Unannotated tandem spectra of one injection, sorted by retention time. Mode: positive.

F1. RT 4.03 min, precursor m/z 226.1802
strong (>30%): 81.070 163.148 180.174 226.180
medium (5-30%): 83.086 93.070 95.086 97.065 97.102 107.086 109.101 111.081 114.091 121.101 124.112 135.117 138.128 173.132 181.158 190.159 198.186 208.170

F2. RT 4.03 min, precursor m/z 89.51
strong (>30%): 87.005
weak (<5%): 87.506

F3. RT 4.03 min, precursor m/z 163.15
strong (>30%): 139.982
medium (5-30%): 80.946 98.956 116.966 163.148
weak (<5%): 81.070 84.960 93.070 95.086 105.034 107.086 121.101 135.117 145.065

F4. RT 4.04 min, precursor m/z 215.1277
strong (>30%): 101.060 111.044 129.055 215.128
medium (5-30%): 83.050 147.065
weak (<5%): 84.960 85.066 95.086 116.053 133.101 151.112 158.928 162.136 169.123 176.938 179.107 186.128 187.074 187.122 197.117

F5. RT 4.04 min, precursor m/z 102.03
strong (>30%): 88.024 97.008
medium (5-30%): 85.029 91.002 96.946

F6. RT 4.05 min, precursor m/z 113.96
strong (>30%): 90.948 113.964
medium (5-30%): 96.081 108.959
weak (<5%): 81.997 91.002 91.058 96.089

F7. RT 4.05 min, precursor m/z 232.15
strong (>30%): 101.060 111.044 129.055 215.128
medium (5-30%): 147.065 197.118
weak (<5%): 83.050 155.974 174.128 179.107

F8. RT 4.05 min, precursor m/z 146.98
strong (>30%): 123.964
medium (5-30%): 84.960 105.954 124.015
weak (<5%): 84.081 91.055 101.060 105.070 111.044 119.086 129.054 129.070 130.050 133.960 146.980

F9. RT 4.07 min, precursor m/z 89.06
strong (>30%): 87.005
weak (<5%): 86.007 86.506

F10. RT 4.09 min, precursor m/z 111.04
strong (>30%): 88.005 97.010
medium (5-30%): 87.005 93.070
weak (<5%): 83.050 91.055 101.026 106.004 106.015

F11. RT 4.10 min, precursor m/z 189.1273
strong (>30%): 107.086 133.065 147.081 165.982 189.127
medium (5-30%): 95.050 95.086 105.070 107.049 109.065 119.086 137.987 143.085 147.117 171.117
weak (<5%): 83.087 88.109 97.102 114.971 131.085 133.101 145.101

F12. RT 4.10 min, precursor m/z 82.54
strong (>30%): 80.035
medium (5-30%): 80.058

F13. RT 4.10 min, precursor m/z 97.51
strong (>30%): 86.007
medium (5-30%): 88.953 90.948
weak (<5%): 88.123

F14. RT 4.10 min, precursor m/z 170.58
strong (>30%): 89.071
medium (5-30%): 83.086 88.953

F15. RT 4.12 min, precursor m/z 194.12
strong (>30%): 135.044 194.118
medium (5-30%): 141.970 170.973
weak (<5%): 82.934 91.062 107.049 118.954 128.067 137.071 141.056 142.978 147.083 147.956 150.061 152.962 156.957 159.067

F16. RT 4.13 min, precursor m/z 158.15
strong (>30%): 106.992 125.003 158.154
medium (5-30%): 97.008 102.092
weak (<5%): 84.960 114.855

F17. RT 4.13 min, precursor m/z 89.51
strong (>30%): 87.005
weak (<5%): 87.506

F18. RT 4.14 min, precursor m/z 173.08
strong (>30%): 90.904 131.930 141.057 149.940 150.014 173.079
medium (5-30%): 98.985 122.019 127.060 128.067 132.003 132.051 137.072 150.062
weak (<5%): 111.044 128.951 131.086 136.065 145.090 155.070 161.132

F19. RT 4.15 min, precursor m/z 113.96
strong (>30%): 90.948 113.964
medium (5-30%): 96.081 108.959
weak (<5%): 86.060 91.002 91.058 97.065

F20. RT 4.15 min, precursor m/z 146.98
strong (>30%): 123.964
medium (5-30%): 84.960 105.954 119.086 124.015
weak (<5%): 84.081 91.055 146.981

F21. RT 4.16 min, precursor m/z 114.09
strong (>30%): 90.948 114.092
medium (5-30%): 108.958
weak (<5%): 86.061 91.001 91.058 96.081 97.065

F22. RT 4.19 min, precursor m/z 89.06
strong (>30%): 87.005

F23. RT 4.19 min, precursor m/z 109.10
strong (>30%): 81.070 86.007 109.101
medium (5-30%): 81.034

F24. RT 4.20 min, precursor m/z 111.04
strong (>30%): 88.005 97.010
medium (5-30%): 87.005 93.070
weak (<5%): 83.050 91.055 101.025 106.005

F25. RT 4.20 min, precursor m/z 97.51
strong (>30%): 86.007
medium (5-30%): 90.948
weak (<5%): 88.953

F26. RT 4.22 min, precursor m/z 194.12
strong (>30%): 135.044 170.973 194.117
medium (5-30%): 141.970
weak (<5%): 82.934 107.049 109.893 113.964 118.954 141.880 142.979 147.957 149.190 152.962 156.957

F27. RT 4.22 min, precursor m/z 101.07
strong (>30%): 83.050
medium (5-30%): 89.003 90.001 101.072
weak (<5%): 84.089 87.048 90.925 99.006

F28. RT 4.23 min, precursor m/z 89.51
strong (>30%): 87.005
weak (<5%): 87.506

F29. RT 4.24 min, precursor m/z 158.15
strong (>30%): 125.003 158.154
medium (5-30%): 97.008 102.092 106.992
weak (<5%): 84.960 87.988 94.967

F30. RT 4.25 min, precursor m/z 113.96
strong (>30%): 90.948 113.964
medium (5-30%): 91.001 96.081 108.958
weak (<5%): 81.996 86.060 91.058 96.089 97.065

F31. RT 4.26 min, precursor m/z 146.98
strong (>30%): 123.965
medium (5-30%): 105.954 124.015
weak (<5%): 84.960 91.055 105.070 119.086 146.980

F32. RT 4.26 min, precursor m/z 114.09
strong (>30%): 90.948 114.092
medium (5-30%): 91.002 96.081 108.959
weak (<5%): 81.996 83.086 86.061 91.058 97.065

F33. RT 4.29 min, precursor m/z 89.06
strong (>30%): 87.005
weak (<5%): 86.506

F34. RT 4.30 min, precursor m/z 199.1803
strong (>30%): 100.076 111.117 199.180
medium (5-30%): 83.086 105.033 107.085 158.154
weak (<5%): 125.096

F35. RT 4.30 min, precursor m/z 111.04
strong (>30%): 88.005
medium (5-30%): 87.005 97.010
weak (<5%): 83.050 83.086 91.055 93.070 106.005

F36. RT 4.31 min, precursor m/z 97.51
strong (>30%): 86.007
medium (5-30%): 88.953 90.948
weak (<5%): 85.007

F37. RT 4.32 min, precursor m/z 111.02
strong (>30%): 88.005
medium (5-30%): 87.005 93.070 97.010
weak (<5%): 83.050 91.054 98.962 101.026

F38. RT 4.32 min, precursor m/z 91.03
strong (>30%): 88.005 88.024 89.002
medium (5-30%): 84.946
weak (<5%): 80.009

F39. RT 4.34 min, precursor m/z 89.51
strong (>30%): 87.005
weak (<5%): 87.506

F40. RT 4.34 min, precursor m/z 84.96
strong (>30%): 84.960
medium (5-30%): 85.029 85.065
weak (<5%): 85.051

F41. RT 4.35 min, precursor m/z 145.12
strong (>30%): 121.966 122.019
medium (5-30%): 103.956
weak (<5%): 84.960 85.065 97.008 103.076 104.009 131.962 145.123

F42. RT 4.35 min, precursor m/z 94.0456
strong (>30%): 80.035 82.014
weak (<5%): 83.014 92.000

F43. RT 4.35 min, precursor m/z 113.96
strong (>30%): 90.948 113.964
medium (5-30%): 91.001 96.081 108.959
weak (<5%): 81.996 83.086 91.058

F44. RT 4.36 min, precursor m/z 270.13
strong (>30%): 176.143 212.083 252.115
medium (5-30%): 184.052 194.073
weak (<5%): 136.112 194.154 219.090

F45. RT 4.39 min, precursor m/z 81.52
strong (>30%): 81.018 81.070

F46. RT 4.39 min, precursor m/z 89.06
strong (>30%): 87.005
weak (<5%): 86.506

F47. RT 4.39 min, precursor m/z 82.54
strong (>30%): 80.035

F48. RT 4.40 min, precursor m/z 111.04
strong (>30%): 88.005
medium (5-30%): 87.005 97.010
weak (<5%): 83.050 83.086 91.055 93.070

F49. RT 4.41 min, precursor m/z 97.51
strong (>30%): 86.007
medium (5-30%): 88.953 90.948

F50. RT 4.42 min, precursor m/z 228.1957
strong (>30%): 81.070 83.086 95.086 109.101 175.148
medium (5-30%): 93.070 97.065 97.102 105.070 107.086 111.081 119.086 121.102 123.080 123.117 133.101 135.117 137.096 147.117 149.132 151.148 193.159

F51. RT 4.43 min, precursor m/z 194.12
strong (>30%): 135.044 194.117
medium (5-30%): 141.970 170.973
weak (<5%): 82.934 107.050 118.954 142.979 156.957

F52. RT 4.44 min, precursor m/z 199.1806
strong (>30%): 100.076 111.117 199.180
medium (5-30%): 83.086 109.102 163.148
weak (<5%): 81.070 84.960 97.066

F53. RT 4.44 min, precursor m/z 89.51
strong (>30%): 87.005
weak (<5%): 87.506

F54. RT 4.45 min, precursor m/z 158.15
strong (>30%): 158.154
medium (5-30%): 102.092 106.992 125.003
weak (<5%): 84.960 97.008 104.872 116.107

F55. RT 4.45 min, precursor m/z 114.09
strong (>30%): 90.948 114.092
medium (5-30%): 96.081 108.958
weak (<5%): 83.086 86.097 91.001 91.058 97.065

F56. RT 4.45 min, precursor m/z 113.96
strong (>30%): 90.948 113.964
medium (5-30%): 91.002 96.081 108.959
weak (<5%): 86.060 91.058 97.065

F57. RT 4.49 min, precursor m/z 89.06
strong (>30%): 87.005

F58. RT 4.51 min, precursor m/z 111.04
strong (>30%): 88.005 97.010
medium (5-30%): 87.005 93.070
weak (<5%): 81.071 83.050 91.055

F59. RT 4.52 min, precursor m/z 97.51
strong (>30%): 86.007
medium (5-30%): 88.953

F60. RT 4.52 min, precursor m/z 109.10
strong (>30%): 81.070 86.007 109.101
weak (<5%): 81.034 95.032 95.037

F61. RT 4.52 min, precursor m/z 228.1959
strong (>30%): 81.070 83.086 95.086 109.101 175.148
medium (5-30%): 93.070 97.101 105.070 111.081 119.086 123.117 133.101 137.096 147.117 151.148 193.159
weak (<5%): 97.065 107.086 121.101 135.117 149.132 151.112

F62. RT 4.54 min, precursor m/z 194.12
strong (>30%): 135.044 194.117
medium (5-30%): 141.970 170.973
weak (<5%): 82.934 90.948 107.050 111.103 113.964 118.954 142.978 156.958 170.914 188.924

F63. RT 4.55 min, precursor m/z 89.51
strong (>30%): 87.005
weak (<5%): 87.507

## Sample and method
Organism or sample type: Streptomyces albus
Mass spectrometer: Q Exactive
Preparation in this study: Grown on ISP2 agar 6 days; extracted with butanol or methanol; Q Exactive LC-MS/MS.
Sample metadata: medium: ISP2 agar; extract: methanol; time: 6 days; strain: J1074
Title: Streptomyces albus J1074
